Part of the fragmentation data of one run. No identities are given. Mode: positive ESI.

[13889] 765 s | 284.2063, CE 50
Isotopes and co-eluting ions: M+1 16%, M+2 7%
BEGIN PEAKS
(63.712; 861)
(126.594; 901)
(132.692; 860)
(154.927; 999)
(155.368; 987)
END PEAKS

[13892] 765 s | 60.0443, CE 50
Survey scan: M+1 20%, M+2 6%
BEGIN PEAKS
(42.034; 20)
(43.018; 351)
(60.044; 999)
END PEAKS

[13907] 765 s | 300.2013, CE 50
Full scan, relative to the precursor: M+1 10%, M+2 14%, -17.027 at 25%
BEGIN PEAKS
(57.231; 951)
(61.286; 944)
(104.443; 983)
(127.410; 999)
(142.136; 839)
END PEAKS

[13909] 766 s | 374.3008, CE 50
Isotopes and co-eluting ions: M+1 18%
BEGIN PEAKS
(77.021; 620)
(89.904; 563)
(94.864; 999)
(111.064; 594)
(147.130; 760)
END PEAKS

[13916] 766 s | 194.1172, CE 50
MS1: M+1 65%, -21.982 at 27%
BEGIN PEAKS
(58.065; 318)
(107.049; 290)
(135.044; 999)
(194.117; 531)
END PEAKS

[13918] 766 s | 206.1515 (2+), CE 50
BEGIN PEAKS
(52.894; 210)
(58.065; 361)
(59.599; 227)
(64.765; 249)
(153.238; 243)
(158.929; 244)
(206.152; 999)
(254.097; 282)
END PEAKS

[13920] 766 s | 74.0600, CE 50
BEGIN PEAKS
(46.065; 999)
(74.060; 69)
END PEAKS

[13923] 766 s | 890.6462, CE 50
BEGIN PEAKS
(420.353; 799)
(476.170; 734)
(544.941; 760)
(685.871; 722)
(884.437; 999)
END PEAKS

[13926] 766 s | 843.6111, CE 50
BEGIN PEAKS
(110.071; 999)
(110.956; 267)
(121.981; 250)
(174.061; 329)
(312.983; 288)
(782.880; 299)
END PEAKS

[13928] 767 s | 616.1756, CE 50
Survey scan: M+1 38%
BEGIN PEAKS
(148.003; 334)
(338.385; 383)
(497.145; 838)
(498.150; 999)
(517.015; 389)
(557.164; 757)
(616.177; 924)
END PEAKS

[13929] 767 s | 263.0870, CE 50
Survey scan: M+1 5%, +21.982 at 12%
BEGIN PEAKS
(62.981; 597)
(75.068; 602)
(84.045; 999)
(139.169; 537)
(145.990; 520)
END PEAKS

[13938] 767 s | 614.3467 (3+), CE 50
BEGIN PEAKS
(240.986; 806)
(388.336; 999)
(413.347; 873)
(598.271; 911)
END PEAKS

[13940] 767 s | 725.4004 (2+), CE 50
BEGIN PEAKS
(173.429; 949)
(282.919; 839)
(948.699; 999)
END PEAKS

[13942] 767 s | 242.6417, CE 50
BEGIN PEAKS
(58.505; 846)
(80.287; 768)
(84.081; 999)
(129.575; 887)
(179.722; 931)
END PEAKS

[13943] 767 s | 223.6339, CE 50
BEGIN PEAKS
(57.086; 286)
(60.030; 303)
(70.065; 999)
(84.081; 400)
END PEAKS

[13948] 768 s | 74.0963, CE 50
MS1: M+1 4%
BEGIN PEAKS
(46.065; 111)
(74.096; 999)
END PEAKS

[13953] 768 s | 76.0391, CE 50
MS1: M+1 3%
BEGIN PEAKS
(52.411; 492)
(58.066; 529)
(72.395; 525)
(76.039; 999)
END PEAKS

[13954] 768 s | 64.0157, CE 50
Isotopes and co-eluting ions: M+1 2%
BEGIN PEAKS
(49.210; 999)
END PEAKS

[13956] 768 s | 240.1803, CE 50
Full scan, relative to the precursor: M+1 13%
BEGIN PEAKS
(101.992; 816)
(228.435; 999)
END PEAKS

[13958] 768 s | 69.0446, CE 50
BEGIN PEAKS
(42.671; 110)
(47.250; 125)
(48.800; 120)
(64.367; 105)
(69.045; 999)
END PEAKS

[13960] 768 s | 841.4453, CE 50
BEGIN PEAKS
(631.789; 999)
END PEAKS

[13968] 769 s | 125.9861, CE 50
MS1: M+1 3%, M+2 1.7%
BEGIN PEAKS
(40.076; 688)
(50.517; 613)
(84.959; 883)
(87.487; 621)
(108.044; 999)
(119.785; 607)
END PEAKS

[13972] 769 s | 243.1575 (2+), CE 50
BEGIN PEAKS
(68.153; 398)
(70.065; 794)
(84.044; 999)
(84.081; 594)
(146.928; 443)
(176.023; 496)
END PEAKS

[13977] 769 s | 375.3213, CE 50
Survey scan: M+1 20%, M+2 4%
BEGIN PEAKS
(59.196; 719)
(59.511; 740)
(78.448; 777)
(100.984; 761)
(314.013; 999)
END PEAKS

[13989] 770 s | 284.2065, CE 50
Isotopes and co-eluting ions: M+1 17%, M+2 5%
BEGIN PEAKS
(58.302; 772)
(112.834; 781)
(131.878; 803)
(136.199; 999)
(210.838; 859)
END PEAKS

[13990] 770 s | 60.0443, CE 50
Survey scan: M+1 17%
BEGIN PEAKS
(42.034; 18)
(43.018; 341)
(60.044; 999)
END PEAKS

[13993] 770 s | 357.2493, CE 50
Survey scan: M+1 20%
BEGIN PEAKS
(58.330; 703)
(61.185; 672)
(194.738; 796)
(199.032; 856)
(357.251; 999)
END PEAKS

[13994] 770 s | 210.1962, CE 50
BEGIN PEAKS
(50.103; 816)
(54.741; 807)
(68.382; 819)
(80.823; 765)
(84.287; 733)
(101.533; 849)
(107.084; 908)
(127.038; 785)
(139.124; 999)
(148.784; 827)
END PEAKS

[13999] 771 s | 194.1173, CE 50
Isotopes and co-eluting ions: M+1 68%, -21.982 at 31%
BEGIN PEAKS
(58.065; 223)
(59.073; 79)
(61.028; 67)
(107.049; 318)
(135.044; 999)
(165.957; 62)
(194.118; 650)
END PEAKS

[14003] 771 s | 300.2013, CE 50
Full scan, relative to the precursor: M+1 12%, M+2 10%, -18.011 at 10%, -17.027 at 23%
BEGIN PEAKS
(183.464; 919)
(214.714; 999)
(226.106; 889)
END PEAKS

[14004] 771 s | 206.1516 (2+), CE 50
BEGIN PEAKS
(58.065; 336)
(84.081; 332)
(86.638; 226)
(206.152; 999)
(284.295; 247)
(305.611; 243)
END PEAKS

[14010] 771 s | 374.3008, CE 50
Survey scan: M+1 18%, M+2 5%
BEGIN PEAKS
(58.676; 910)
(63.061; 999)
(122.099; 959)
(134.479; 913)
END PEAKS

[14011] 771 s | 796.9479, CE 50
BEGIN PEAKS
(84.081; 533)
(110.071; 999)
(120.081; 379)
(143.186; 289)
END PEAKS

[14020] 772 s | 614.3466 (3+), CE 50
BEGIN PEAKS
(228.432; 999)
(466.090; 879)
END PEAKS

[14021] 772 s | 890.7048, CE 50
BEGIN PEAKS
(674.036; 999)
(834.124; 821)
END PEAKS

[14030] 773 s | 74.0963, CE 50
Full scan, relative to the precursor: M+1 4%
BEGIN PEAKS
(46.065; 107)
(74.096; 999)
END PEAKS

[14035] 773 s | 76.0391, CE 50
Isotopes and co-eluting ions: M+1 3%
BEGIN PEAKS
(55.570; 512)
(73.029; 496)
(76.040; 999)
END PEAKS

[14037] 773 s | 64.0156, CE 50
BEGIN PEAKS
(53.471; 999)
(61.415; 968)
END PEAKS

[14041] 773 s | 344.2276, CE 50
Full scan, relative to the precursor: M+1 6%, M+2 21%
BEGIN PEAKS
(81.034; 999)
(134.963; 291)
(184.073; 879)
(242.870; 329)
END PEAKS

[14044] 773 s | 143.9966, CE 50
BEGIN PEAKS
(48.953; 382)
(72.081; 999)
END PEAKS

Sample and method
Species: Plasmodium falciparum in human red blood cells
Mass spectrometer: Thermo Orbitrap Exploris 240
Sample: health: infected; material: red blood cells; dose: 41 µM; strain: PfD7-GFP; time: 8 h; chromatography: HILIC; Atlantis Premier BEH Z-HILIC (100 x 2.1mm, 1.7um)
Data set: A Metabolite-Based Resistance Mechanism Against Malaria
